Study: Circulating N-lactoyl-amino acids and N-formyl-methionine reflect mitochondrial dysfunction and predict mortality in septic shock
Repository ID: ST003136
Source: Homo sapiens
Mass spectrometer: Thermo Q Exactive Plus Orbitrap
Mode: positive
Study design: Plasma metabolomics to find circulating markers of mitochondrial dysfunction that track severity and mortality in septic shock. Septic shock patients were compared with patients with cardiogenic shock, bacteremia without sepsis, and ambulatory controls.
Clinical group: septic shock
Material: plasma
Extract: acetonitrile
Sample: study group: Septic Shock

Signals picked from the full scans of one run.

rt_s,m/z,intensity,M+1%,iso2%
222,98.060,1.1e5,-,-
222,173.081,1.1e5,-,-
222,167.107,1.0e5,-,-
222,140.016,1.0e5,-,-
222,284.116,1.0e5,-,-
222,126.055,9.9e4,-,-
222,154.050,9.4e4,-,-
222,536.133,9.4e4,-,-
222,190.107,9.2e4,-,-
222,261.091,8.9e4,-,-
222,151.039,8.9e4,-,-
222,114.063,8.5e4,-,-
222,221.154,8.1e4,-,-
222,169.086,8.1e4,-,-
222,155.070,7.9e4,-,-
222,295.075,7.8e4,-,-
222,130.159,6.4e4,-,-
223,153.041,9.5e5,-,-
223,170.117,8.0e5,-,-
223,240.102,7.0e5,21,-
223,124.087,6.0e5,-,-
223,170.970,5.1e5,-,-
223,206.085,5.1e5,-,-
223,236.095,3.6e5,-,-
223,181.072,3.2e5,-,-
223,188.074,2.7e5,-,-
223,188.128,2.4e5,-,-
223,125.071,2.1e5,-,-
223,142.123,1.9e5,-,-
223,464.118,1.5e5,-,-
223,113.060,1.4e5,-,-
225,494.332,1.0e6,28,-
225,182.048,9.8e5,-,-
225,255.097,7.5e5,-,-
225,283.263,6.8e5,-,-
225,330.227,6.6e5,19,-
225,576.109,6.5e5,26,-
225,284.170,6.3e5,-,-
225,405.129,6.2e5,22,-
225,74.096,4.4e5,-,-
225,423.139,2.7e5,-,-
225,265.253,2.2e5,-,-
225,245.113,2.0e5,-,-
225,262.111,1.9e5,-,-
225,209.103,1.8e5,-,-
225,267.144,1.8e5,-,-
225,190.144,1.7e5,-,-
225,183.069,1.5e5,-,-
225,165.091,1.3e5,-,-
225,363.237,1.3e5,-,-
225,81.033,1.3e5,-,-
225,157.072,9.4e4,-,-
225,109.101,8.5e4,-,-
225,135.080,8.5e4,-,-
226,196.060,1.1e6,11,-
226,337.175,3.3e5,-,-
226,258.081,3.0e5,-,-
226,527.049,2.6e5,-,-
226,139.050,2.3e5,-,-
226,500.077,2.2e5,-,-
226,244.064,2.1e5,-,-
226,390.267,1.7e5,-,-
226,102.066,1.6e5,-,-
226,500.285,1.6e5,-,-
226,230.102,1.5e5,-,-
226,394.172,1.4e5,-,-
226,470.201,1.4e5,-,-
226,269.190,1.2e5,-,-
226,95.085,1.1e5,-,-
226,282.133,9.2e4,-,-
226,141.018,9.0e4,-,-
226,93.070,8.1e4,-,-
227,175.071,1.0e6,-,-
227,323.171,1.0e6,16,-
227,364.196,9.0e5,16,-
227,524.369,8.3e5,-,-
227,122.081,8.0e5,-,-
227,299.139,4.2e5,23,-
227,953.606,3.9e5,-,-
227,153.127,3.6e5,-,-
227,135.117,3.0e5,-,-
227,229.155,2.9e5,-,-
227,931.624,2.7e5,-,-
227,347.170,2.7e5,-,-
227,181.043,2.5e5,-,-
227,311.149,2.5e5,-,-
227,445.595,2.4e5,50,-
227,349.201,2.2e5,-,-
227,107.085,2.1e5,-,-
227,327.071,1.7e5,-,-
227,269.149,1.7e5,-,-
227,272.070,1.7e5,-,-
227,390.146,1.6e5,-,-
227,337.252,1.4e5,-,-
227,287.200,1.3e5,-,-
227,633.255,1.3e5,-,-
227,210.076,1.2e5,-,-
227,205.064,1.2e5,-,-
227,913.339,1.2e5,77,-
227,187.096,1.1e5,-,-
227,174.112,1.0e5,-,-
227,329.159,9.8e4,-,-
227,371.138,9.4e4,-,-
227,526.320,9.1e4,-,-
227,184.060,8.7e4,-,-
227,105.070,8.5e4,-,-
227,149.071,8.5e4,-,-
227,479.228,8.2e4,-,-
227,475.075,7.6e4,-,-
227,499.288,7.4e4,-,-
227,89.035,6.3e4,-,-
228,504.271,7.7e5,26,-
228,150.112,6.1e5,-,-
228,282.119,5.6e5,-,-
228,510.280,5.4e5,26,-
228,138.055,5.4e5,-,-
228,454.316,4.5e5,27,-
228,555.309,3.9e5,32,-
228,100.112,3.6e5,-,-
228,221.092,3.3e5,-,-
228,254.220,3.3e5,-,-
228,286.139,2.6e5,-,-
228,423.219,2.4e5,-,-
228,337.142,2.4e5,-,-
228,85.028,2.4e5,-,-
228,118.065,2.4e5,-,-
228,492.316,2.3e5,-,-
228,393.223,2.2e5,-,-
228,369.152,2.1e5,-,-
228,328.211,2.0e5,-,-
228,616.406,1.8e5,-,-
228,269.059,1.8e5,-,-
228,189.069,1.7e5,-,-
228,132.102,1.6e5,-,-
228,285.083,1.6e5,-,-
228,98.071,1.5e5,-,-
228,256.224,1.3e5,-,-
228,761.302,1.3e5,69,-
228,760.290,1.2e5,-,-
228,305.062,1.2e5,-,-
228,408.179,9.2e4,-,-
228,568.239,8.5e4,-,-
228,387.325,8.2e4,-,-
228,484.082,7.6e4,-,-
228,306.125,7.3e4,-,-
228,197.140,6.2e4,-,-
229,743.830,9.6e5,-,-
229,287.100,6.4e5,-,-
229,431.097,5.7e5,-,-
229,146.117,5.0e5,-,-
229,274.118,3.6e5,-,-
229,128.071,3.1e5,-,-
229,231.134,2.0e5,-,-
229,180.102,1.9e5,-,-
229,496.272,1.7e5,-,-
229,735.292,1.6e5,-,-
229,497.273,1.1e5,-,-
229,642.385,1.1e5,-,-
229,128.107,9.3e4,-,-
229,834.319,9.1e4,-,-
229,308.017,8.3e4,-,-
229,277.208,8.0e4,-,-
229,123.092,7.9e4,-,-
231,360.967,1.2e6,11,-
231,146.027,1.1e6,-,-
231,70.198,9.9e5,-,-
231,74.757,9.0e5,-,-
231,266.138,8.5e5,-,-
231,659.834,7.7e5,14,-
231,162.055,7.0e5,10,-
231,456.201,5.4e5,26,-
231,246.043,4.6e5,-,-
231,645.818,4.2e5,-,-
231,444.222,4.2e5,23,-
231,264.053,4.2e5,-,-
231,302.196,3.3e5,-,-
231,346.063,3.2e5,-,-
231,269.138,2.7e5,-,-
231,360.068,2.5e5,-,-
231,505.906,2.2e5,-,-
231,759.886,2.2e5,-,-
231,531.310,1.7e5,-,-
231,347.185,1.6e5,-,-
231,157.948,1.3e5,-,-
231,570.319,1.2e5,-,-
231,233.055,1.2e5,-,-
231,355.113,1.1e5,-,-
231,750.840,1.0e5,-,-
231,878.887,9.7e4,-,-
231,687.865,9.7e4,-,-
231,144.044,7.8e4,-,-
231,701.845,6.7e4,-,-
232,735.849,3.0e5,-,-
232,148.097,2.6e5,-,-
232,549.320,2.3e5,-,-
232,587.286,2.0e5,-,-
232,553.293,1.0e5,-,-
232,658.813,7.9e4,-,-
232,206.117,7.2e4,-,-
233,498.269,4.3e5,27,-
233,271.074,2.7e5,-,-
233,503.225,8.7e4,-,-
233,399.325,8.5e4,-,-
233,528.317,6.9e4,-,-
234,785.902,1.0e6,22,-
234,245.095,3.0e5,10,-
234,70.749,2.6e5,-,-
234,162.076,2.3e5,-,-
234,568.347,2.3e5,-,-
234,751.287,2.3e5,45,-
234,646.415,2.2e5,-,-
234,552.161,1.8e5,30,-
234,530.103,1.5e5,-,-
234,713.880,1.3e5,-,-
234,651.371,1.1e5,-,-
234,374.305,9.5e4,-,-
234,629.388,8.6e4,-,-
234,317.056,7.0e4,-,-
235,186.112,1.1e6,10,-
235,168.065,8.8e5,9,-
235,376.269,2.5e5,21,-
235,189.087,2.3e5,-,-
235,134.027,2.1e5,-,-
235,154.123,2.0e5,-,-
235,134.060,1.6e5,-,-
235,363.237,1.3e5,-,-
235,630.386,1.2e5,-,-
235,169.049,1.2e5,-,-
235,319.129,9.9e4,-,-
235,502.285,8.4e4,-,-
235,274.165,8.4e4,-,-
235,88.022,8.3e4,-,-
235,773.268,7.9e4,-,-
235,466.202,7.4e4,-,-
235,222.076,6.8e4,-,-
235,291.069,6.6e4,-,-
235,106.065,6.2e4,-,-
237,263.103,5.4e5,14,-
237,152.071,4.5e5,-,-
237,385.219,3.3e5,17,-
237,80.948,3.2e5,-,-
237,285.084,3.2e5,-,-
237,237.087,2.1e5,-,-
237,75.055,1.7e5,-,-
237,211.069,1.6e5,-,-
237,104.992,1.4e5,-,-
237,155.045,1.2e5,-,-
237,326.196,1.2e5,-,-
237,82.945,1.1e5,-,-
237,303.074,8.3e4,-,-
237,194.054,7.7e4,-,-
237,237.048,7.3e4,-,-
237,140.107,6.9e4,-,-
237,208.100,6.6e4,-,-
238,189.073,8.7e5,-,-
238,238.071,2.9e5,-,-
238,405.173,1.5e5,-,-
238,400.217,1.3e5,-,-
238,313.100,9.3e4,-,-
238,453.175,8.1e4,-,-
238,176.091,7.3e4,-,-
238,96.922,6.9e4,-,-
238,300.180,6.3e4,-,-
239,183.069,3.9e5,-,-
239,205.051,1.9e5,-,-
239,311.146,1.0e5,-,-
239,297.088,9.1e4,-,-
239,275.105,7.9e4,-,-
240,270.170,4.0e5,13,-
240,554.144,3.2e5,27,-
240,195.088,1.9e5,-,-
240,276.975,1.5e5,-,-
240,374.253,1.3e5,-,-
240,176.037,1.3e5,-,-
240,250.038,9.5e4,-,-
240,217.068,8.6e4,-,-
240,162.022,8.4e4,-,-
240,136.048,7.2e4,-,-
240,178.144,6.8e4,-,-
240,181.097,6.7e4,-,-
242,212.103,4.6e5,-,-
242,818.866,3.0e5,23,-
242,542.291,2.0e5,-,-
242,466.301,1.7e5,-,-
242,165.091,1.4e5,-,-
242,510.327,1.2e5,-,-
242,633.254,6.8e4,-,-
242,290.196,6.5e4,-,-
242,611.283,6.2e4,-,-
243,118.065,1.2e6,-,-
243,428.300,8.8e5,32,-
243,816.473,7.6e5,41,9
243,130.065,7.0e5,-,-
243,157.076,5.2e5,-,-
243,176.128,1.5e5,-,-
243,469.208,1.3e5,-,-
243,467.152,1.0e5,-,-
243,73.076,1.0e5,-,-
243,525.329,8.9e4,-,-
243,346.222,8.3e4,-,-
243,517.330,8.0e4,-,-
243,251.127,6.3e4,-,-
244,132.081,1.1e6,10,-
244,206.095,4.8e5,-,-
244,675.351,4.0e5,36,-
244,587.286,3.6e5,35,-
244,821.428,3.2e5,49,-
244,143.073,2.4e5,-,-
244,462.196,2.4e5,-,-
244,344.102,2.1e5,-,-
244,219.076,2.0e5,-,-
244,189.067,1.9e5,-,-
244,221.092,1.8e5,-,-
244,524.133,1.7e5,-,-
244,115.054,1.4e5,-,-
244,218.092,1.3e5,-,-
244,475.132,1.3e5,-,-
244,142.065,1.1e5,-,-
244,229.118,1.0e5,-,-
244,354.122,1.0e5,-,-
244,265.035,9.7e4,-,-
244,670.405,8.2e4,-,-
244,758.276,6.5e4,-,-
244,145.076,6.2e4,-,-
245,560.306,6.8e5,26,-
245,170.060,4.2e5,-,-
245,117.057,2.8e5,-,-
245,565.261,2.4e5,-,-
245,138.055,2.0e5,-,-
245,166.071,2.0e5,-,-
245,74.024,2.0e5,-,-
245,271.075,1.9e5,-,-
245,431.169,1.7e5,-,-
245,786.599,1.7e5,53,-
245,781.267,1.6e5,54,-
245,285.144,1.4e5,-,-
245,307.144,1.2e5,-,-
245,160.076,1.2e5,-,-
245,782.568,1.1e5,-,-
245,303.170,1.1e5,-,-
245,268.104,1.1e5,-,-
245,784.583,9.5e4,-,-
245,183.102,9.0e4,-,-
245,115.039,8.5e4,-,-
245,173.075,8.1e4,-,-
245,156.077,7.3e4,-,-
245,266.114,6.6e4,-,-
245,547.250,6.3e4,-,-
246,281.031,1.0e6,-,-
246,759.286,8.1e5,47,20
246,126.012,7.6e5,-,-
246,367.063,5.4e5,14,-
246,207.112,4.6e5,-,-
246,260.047,3.6e5,-,-
246,194.118,3.0e5,-,-
246,389.045,3.0e5,-,-
246,188.176,2.7e5,-,-
246,93.070,2.6e5,-,-
246,102.046,2.5e5,-,-
246,513.299,2.5e5,39,-
246,148.076,2.4e5,-,-
246,668.399,2.4e5,-,-
246,758.568,2.1e5,58,-
246,390.193,2.1e5,-,-
246,317.102,2.0e5,-,-
246,287.160,1.8e5,-,-
246,169.049,1.7e5,-,-
246,172.096,1.7e5,-,-
246,85.028,1.6e5,-,-
246,119.073,1.4e5,-,-
246,760.583,1.4e5,56,-
246,144.982,1.2e5,-,-
246,477.213,1.2e5,-,-
246,300.134,1.1e5,-,-
246,430.161,1.0e5,-,-
246,220.108,9.3e4,-,-
246,306.986,9.2e4,-,-
246,159.113,8.9e4,-,-
246,384.082,8.5e4,-,-
246,99.066,8.2e4,-,-
246,222.079,8.2e4,-,-
246,515.283,6.5e4,-,-
247,91.054,1.1e6,9,-
247,167.083,1.1e6,-,-
247,190.086,8.9e5,-,-
247,247.048,6.2e5,-,-
247,779.855,6.1e5,-,-
247,121.078,5.2e5,-,-
247,485.202,5.2e5,-,-
247,77.038,4.1e5,-,-
247,198.062,2.8e5,-,-
247,129.066,2.8e5,-,-
247,247.107,2.6e5,-,-
247,137.046,2.4e5,-,-
247,528.316,2.2e5,-,-
247,257.113,1.9e5,-,-
247,371.123,1.8e5,-,-
247,426.284,1.8e5,-,-
247,121.065,1.7e5,-,-
247,105.070,1.7e5,-,-
